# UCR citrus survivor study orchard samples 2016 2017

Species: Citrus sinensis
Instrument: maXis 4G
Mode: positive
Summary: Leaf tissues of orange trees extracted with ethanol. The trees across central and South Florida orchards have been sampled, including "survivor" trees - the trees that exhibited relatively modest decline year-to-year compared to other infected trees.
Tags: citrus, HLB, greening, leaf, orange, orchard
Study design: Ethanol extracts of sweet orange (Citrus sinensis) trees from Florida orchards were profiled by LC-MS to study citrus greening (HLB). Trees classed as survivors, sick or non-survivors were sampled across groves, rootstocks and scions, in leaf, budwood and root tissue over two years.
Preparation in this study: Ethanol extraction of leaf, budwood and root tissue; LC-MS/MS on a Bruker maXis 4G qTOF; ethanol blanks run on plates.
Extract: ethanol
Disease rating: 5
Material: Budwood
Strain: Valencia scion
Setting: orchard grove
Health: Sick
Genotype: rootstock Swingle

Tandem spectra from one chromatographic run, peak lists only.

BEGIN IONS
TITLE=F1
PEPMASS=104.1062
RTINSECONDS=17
86.0598 6
87.0430 17
104.1068 100
END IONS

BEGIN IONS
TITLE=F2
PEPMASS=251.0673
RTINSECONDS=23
81.0331 19
85.0265 33
142.9995 16
170.0524 17
178.0400 16
183.9873 17
194.9998 16
229.0755 24
234.9348 17
251.0657 100
END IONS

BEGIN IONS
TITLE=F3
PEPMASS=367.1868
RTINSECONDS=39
121.0303 9
160.0726 8
161.0780 7
163.1497 7
244.9818 7
245.2410 10
283.0390 9
322.1377 26
341.8923 9
367.1897 100
END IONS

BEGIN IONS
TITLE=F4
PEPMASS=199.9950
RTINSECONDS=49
116.9789 11
158.0005 29
175.9678 17
176.0141 31
176.9713 12
180.9464 14
193.9777 13
194.0482 12
194.9864 24
199.9971 100
END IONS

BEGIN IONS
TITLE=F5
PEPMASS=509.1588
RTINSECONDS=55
177.0546 8
227.0951 17
251.0656 25
270.0799 9
281.0772 100
282.0762 9
299.0838 13
301.1053 8
311.1034 11
356.7350 8
END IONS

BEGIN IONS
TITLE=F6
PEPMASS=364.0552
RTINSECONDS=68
78.0411 12
99.0420 12
105.0320 56
127.0374 100
239.0137 14
291.0986 15
301.0350 17
323.0405 12
326.9127 12
353.0280 11
END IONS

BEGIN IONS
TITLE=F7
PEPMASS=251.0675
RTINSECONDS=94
137.0222 36
145.0277 21
149.0602 25
177.0600 41
230.0250 30
230.2535 21
234.9508 24
239.0313 34
248.0304 41
251.0653 100
END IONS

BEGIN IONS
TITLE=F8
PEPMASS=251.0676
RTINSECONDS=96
86.1016 10
92.0580 10
157.0571 11
177.0096 9
177.0552 12
180.0226 9
190.2298 12
230.0768 10
234.9502 23
251.0659 100
END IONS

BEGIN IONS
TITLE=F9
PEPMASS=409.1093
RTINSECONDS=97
105.0307 6
117.0379 7
158.9744 8
174.0566 6
175.0491 8
177.0543 16
193.0132 7
364.1747 6
372.1964 7
409.1115 100
END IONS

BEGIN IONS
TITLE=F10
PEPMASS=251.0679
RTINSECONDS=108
104.0380 18
107.0467 12
125.9879 11
192.0670 17
216.0586 12
222.0241 16
231.0743 11
239.0876 14
242.0571 11
251.0680 100
END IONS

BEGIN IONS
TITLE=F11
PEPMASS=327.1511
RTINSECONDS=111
149.0561 46
167.0723 38
205.1171 44
223.1164 36
239.0712 56
255.0682 37
259.0937 33
271.1007 100
285.1109 66
297.1108 41
END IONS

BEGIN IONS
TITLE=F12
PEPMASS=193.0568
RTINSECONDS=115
91.0534 31
133.0681 31
135.0428 52
157.0632 34
160.0127 46
161.0407 52
162.0659 48
170.0403 100
175.0456 31
184.0550 38
END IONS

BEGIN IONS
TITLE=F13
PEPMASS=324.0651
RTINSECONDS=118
146.0583 7
152.0172 14
160.0101 8
178.0353 7
204.0383 11
213.0555 8
221.0382 38
281.0784 13
314.0928 9
324.0659 100
END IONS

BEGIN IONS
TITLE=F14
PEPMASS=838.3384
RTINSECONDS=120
177.0575 10
197.1044 6
199.0719 6
225.0974 9
285.1360 7
451.1871 6
675.2570 6
691.2744 7
810.3390 8
838.3385 100
END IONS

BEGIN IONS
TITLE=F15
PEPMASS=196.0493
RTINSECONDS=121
145.0687 21
152.0295 32
157.0157 23
161.0364 38
163.0745 34
170.0456 52
174.9747 76
179.0456 47
192.9837 40
193.0559 100
END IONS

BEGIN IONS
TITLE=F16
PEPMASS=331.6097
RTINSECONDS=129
116.9836 8
149.0593 11
158.9956 11
167.0718 18
173.0579 8
181.0896 10
249.1105 10
320.1011 100
321.1046 16
329.1061 47
END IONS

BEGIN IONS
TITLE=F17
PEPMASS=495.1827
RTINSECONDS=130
121.0970 11
150.0928 10
167.1082 12
177.0533 19
207.0610 10
265.0818 13
267.1057 14
289.0534 50
311.1517 9
495.1884 100
END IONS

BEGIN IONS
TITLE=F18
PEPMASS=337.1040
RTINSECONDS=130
127.0421 6
155.0844 5
177.0510 7
205.0540 5
237.0166 6
305.1045 15
306.1100 10
314.1082 8
321.0673 6
337.1060 100
END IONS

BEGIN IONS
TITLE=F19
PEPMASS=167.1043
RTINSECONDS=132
84.9603 69
102.9735 9
125.9849 35
133.9688 8
143.9999 38
151.0096 8
151.0383 8
153.1612 6
162.0054 23
167.1014 100
END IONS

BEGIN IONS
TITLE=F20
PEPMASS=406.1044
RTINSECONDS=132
129.0524 27
177.0092 17
324.0858 13
331.1507 15
332.0401 14
360.0805 13
381.1194 18
389.6628 19
395.0735 15
406.1055 100
END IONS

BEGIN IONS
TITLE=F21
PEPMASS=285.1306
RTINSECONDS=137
109.0314 21
177.0081 12
187.0596 14
213.1637 16
215.0637 15
233.0255 14
244.9328 41
253.0974 12
264.0700 20
285.1308 100
END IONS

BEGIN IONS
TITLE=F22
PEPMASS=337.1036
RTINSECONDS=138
119.0525 9
136.0630 15
145.0272 8
177.0552 28
207.0580 11
208.9890 9
281.0662 8
294.9153 18
297.1143 12
337.1023 100
END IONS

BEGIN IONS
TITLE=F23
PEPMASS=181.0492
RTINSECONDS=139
97.9660 8
141.9600 10
152.9561 6
156.9828 5
157.0155 5
159.9692 17
164.1358 5
171.0617 5
176.9795 4
181.0489 100
END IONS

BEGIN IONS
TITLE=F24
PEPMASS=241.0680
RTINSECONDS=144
95.0851 7
134.9948 9
137.0625 10
159.0361 12
179.1225 8
181.0485 9
189.0551 18
210.0364 8
217.0752 7
241.0705 100
END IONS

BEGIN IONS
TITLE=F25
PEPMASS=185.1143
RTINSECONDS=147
84.9610 6
116.9862 4
128.9884 6
133.9812 7
144.0001 5
170.0398 14
179.0480 11
181.1282 3
182.0527 4
185.1146 100
END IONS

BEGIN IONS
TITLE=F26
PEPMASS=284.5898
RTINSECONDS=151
121.0282 21
161.0171 16
189.0069 24
205.0867 100
212.0505 30
221.0572 65
223.0913 20
230.0618 52
255.0668 26
264.0779 30
END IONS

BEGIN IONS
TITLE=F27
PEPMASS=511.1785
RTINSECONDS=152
207.0641 50
242.1166 11
251.0697 8
281.0842 20
299.0883 13
425.1409 78
426.1482 10
508.1808 14
509.1727 12
511.1786 100
END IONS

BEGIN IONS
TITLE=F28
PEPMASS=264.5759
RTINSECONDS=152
129.0712 9
141.0386 8
181.0895 7
187.0593 12
204.0796 13
205.0872 11
212.0519 10
219.0915 8
249.1115 100
251.0331 8
END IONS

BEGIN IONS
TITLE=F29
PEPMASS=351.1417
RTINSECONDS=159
165.0598 14
207.0665 20
247.1312 47
271.0648 14
296.0730 18
327.1748 19
341.0667 16
349.0650 20
349.1431 31
351.1411 100
END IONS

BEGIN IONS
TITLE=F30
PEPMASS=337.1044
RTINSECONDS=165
95.0916 15
171.0394 15
177.0560 15
187.0525 16
192.0800 13
272.1096 14
294.8622 13
304.8220 11
314.0761 13
337.1044 100
END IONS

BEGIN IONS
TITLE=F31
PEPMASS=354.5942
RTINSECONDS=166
153.0200 16
227.0296 18
237.0285 28
303.0871 56
304.0951 14
325.0724 47
334.0830 34
335.0832 21
343.0869 100
344.0908 33
END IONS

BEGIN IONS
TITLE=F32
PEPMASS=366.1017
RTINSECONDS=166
153.0178 47
177.0547 26
207.0648 12
219.0184 15
237.0280 13
303.0855 71
304.0896 11
325.0763 58
334.0794 61
343.0853 100
END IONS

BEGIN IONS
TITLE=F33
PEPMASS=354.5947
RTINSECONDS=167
85.0290 27
128.9801 14
153.0168 24
177.0516 23
201.0560 21
259.0438 18
303.0892 62
325.0758 96
334.0867 51
343.0887 100
END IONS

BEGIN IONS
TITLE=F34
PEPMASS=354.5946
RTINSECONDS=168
147.0434 19
153.0177 32
177.0538 27
201.0534 19
202.0572 22
207.0732 16
303.0836 78
325.0716 61
334.0796 44
343.0877 100
END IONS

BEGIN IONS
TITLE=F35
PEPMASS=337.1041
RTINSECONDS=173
137.0560 6
167.0691 8
177.0035 8
219.0996 7
222.0230 8
290.0591 10
305.0828 13
325.1147 7
335.0696 7
337.1053 100
END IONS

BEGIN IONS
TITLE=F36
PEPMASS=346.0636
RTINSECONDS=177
98.9748 22
157.0214 23
177.0047 24
212.0146 26
219.0190 29
227.0419 23
324.0741 35
332.0451 65
333.0736 39
346.0673 100
END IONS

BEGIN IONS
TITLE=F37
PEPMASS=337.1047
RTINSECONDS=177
177.0052 10
191.0046 11
232.0962 9
274.0909 9
289.0983 10
299.8910 11
306.1150 10
311.0627 12
315.1156 9
337.1052 100
END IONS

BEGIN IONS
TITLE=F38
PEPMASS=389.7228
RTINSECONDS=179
86.0932 8
130.0669 7
185.1010 8
254.1567 6
340.2046 10
340.7100 5
354.2080 9
375.7206 18
376.2286 8
389.7224 100
END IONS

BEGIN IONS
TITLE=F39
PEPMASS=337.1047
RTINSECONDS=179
147.0439 8
177.0538 13
234.0294 9
235.0135 7
242.9517 9
247.1409 13
272.8004 9
294.9239 10
295.1606 12
337.1058 100
END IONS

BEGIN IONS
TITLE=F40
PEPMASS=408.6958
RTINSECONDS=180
130.0598 18
151.0746 18
163.0221 13
222.9362 12
303.0675 15
334.1255 13
344.0869 20
375.0886 13
379.1771 29
408.6945 100
END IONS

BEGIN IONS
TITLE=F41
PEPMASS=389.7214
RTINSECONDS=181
159.0923 10
207.0658 7
210.0724 6
229.0832 11
256.1470 9
303.0483 8
340.6784 7
375.7136 7
376.2230 16
389.7213 100
END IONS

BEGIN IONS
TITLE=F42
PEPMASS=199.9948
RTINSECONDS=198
106.9939 16
131.0486 10
137.0649 10
156.0248 12
175.9715 31
176.9741 14
177.0169 12
193.9502 10
194.9952 16
199.9951 100
END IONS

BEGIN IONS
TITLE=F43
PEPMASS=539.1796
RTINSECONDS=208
121.0260 100
299.0915 16
309.0542 22
332.9770 15
377.1157 23
392.1298 18
445.3138 15
453.1954 16
498.4903 24
539.1793 39
END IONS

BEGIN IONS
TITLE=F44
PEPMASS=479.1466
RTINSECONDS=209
137.0562 15
185.0370 13
229.0897 13
251.0663 100
252.0705 45
269.0794 46
294.7581 13
337.1200 12
447.1623 13
451.1483 13
END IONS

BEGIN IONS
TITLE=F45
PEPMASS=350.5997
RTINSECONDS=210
177.0087 8
203.0216 10
205.0625 7
221.0323 13
263.0545 10
272.0632 27
281.0725 29
293.0810 8
315.0825 100
325.1077 17
END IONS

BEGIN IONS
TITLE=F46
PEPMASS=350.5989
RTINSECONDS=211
124.9897 11
161.0080 10
250.0615 12
263.0623 17
272.0612 40
281.0666 53
290.0697 13
315.0806 100
316.0851 17
325.1086 30
END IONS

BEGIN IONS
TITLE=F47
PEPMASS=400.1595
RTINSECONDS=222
133.9933 7
134.0591 100
237.0965 8
244.1469 8
296.1105 29
297.1184 7
301.9055 9
362.0306 7
366.1039 11
400.1540 25
END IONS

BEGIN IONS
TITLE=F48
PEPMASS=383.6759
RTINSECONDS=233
304.1285 1
313.1412 1
368.6688 4
369.1731 2
369.6788 2
374.6704 11
375.1730 5
375.6727 1
376.6818 2
383.6759 100
END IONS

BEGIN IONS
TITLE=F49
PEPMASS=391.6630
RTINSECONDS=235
293.9653 8
329.1657 7
349.1390 18
369.1539 17
369.6606 11
378.1555 7
382.6582 25
383.1570 8
386.6602 7
391.6609 100
END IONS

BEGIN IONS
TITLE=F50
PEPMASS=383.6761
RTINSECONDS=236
107.0491 2
130.0626 3
360.6716 4
368.6693 5
369.1678 2
369.6827 3
374.6710 10
375.1714 4
376.6830 2
383.6764 100
END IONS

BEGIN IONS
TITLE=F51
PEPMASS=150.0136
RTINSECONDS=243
80.9932 8
105.0352 8
107.0338 14
111.0388 14
116.9894 10
120.0348 9
124.9852 12
135.1036 13
136.9931 12
150.0150 100
END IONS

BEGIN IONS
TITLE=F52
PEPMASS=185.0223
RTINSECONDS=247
133.9774 40
134.9881 34
142.9884 43
161.0355 100
163.1151 28
170.0443 51
171.1075 23
179.0434 27
181.9469 23
182.0445 40
END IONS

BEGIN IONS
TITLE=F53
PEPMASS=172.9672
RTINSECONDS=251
88.0147 8
106.0201 8
122.0238 7
124.9750 9
132.0001 8
144.0555 10
150.0144 100
154.9566 14
160.9856 8
161.0357 12
END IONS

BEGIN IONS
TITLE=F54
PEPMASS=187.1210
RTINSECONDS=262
97.0054 5
131.9736 5
135.9431 5
144.9926 10
146.9633 9
163.9374 9
172.0428 8
172.0928 6
175.9842 7
187.1196 100
END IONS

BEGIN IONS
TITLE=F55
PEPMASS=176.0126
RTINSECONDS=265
113.9547 69
114.9738 53
133.0375 100
147.0441 59
149.9993 100
158.0051 75
168.8011 78
173.0477 78
173.0675 91
176.0097 75
END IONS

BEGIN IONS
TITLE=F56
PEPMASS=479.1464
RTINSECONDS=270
248.0575 10
251.0687 100
252.0683 28
263.9053 10
269.0772 42
270.0864 10
326.0918 10
398.3209 11
415.4987 10
429.9611 10
END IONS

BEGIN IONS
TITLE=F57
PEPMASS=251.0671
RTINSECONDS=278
81.0713 67
83.0505 82
93.0194 79
101.0514 100
119.0912 88
167.0366 79
179.0709 91
197.0110 76
208.2077 64
234.9473 76
END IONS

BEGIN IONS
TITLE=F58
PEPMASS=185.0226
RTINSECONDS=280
119.9946 20
133.0381 25
133.9775 25
142.9856 48
145.0288 24
145.1208 20
161.0400 38
170.0449 100
176.0400 20
179.0452 65
END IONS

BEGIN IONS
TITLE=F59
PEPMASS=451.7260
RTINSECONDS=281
227.1194 4
229.0851 3
337.1350 3
345.6700 3
346.1180 3
368.8827 3
388.8821 4
414.1149 3
438.2268 5
451.7264 100
END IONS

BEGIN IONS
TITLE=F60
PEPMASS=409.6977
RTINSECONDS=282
130.0647 8
131.0678 1
170.0596 1
345.1696 1
345.6707 1
360.1812 2
374.1799 1
395.6963 1
396.2068 1
409.6978 100
END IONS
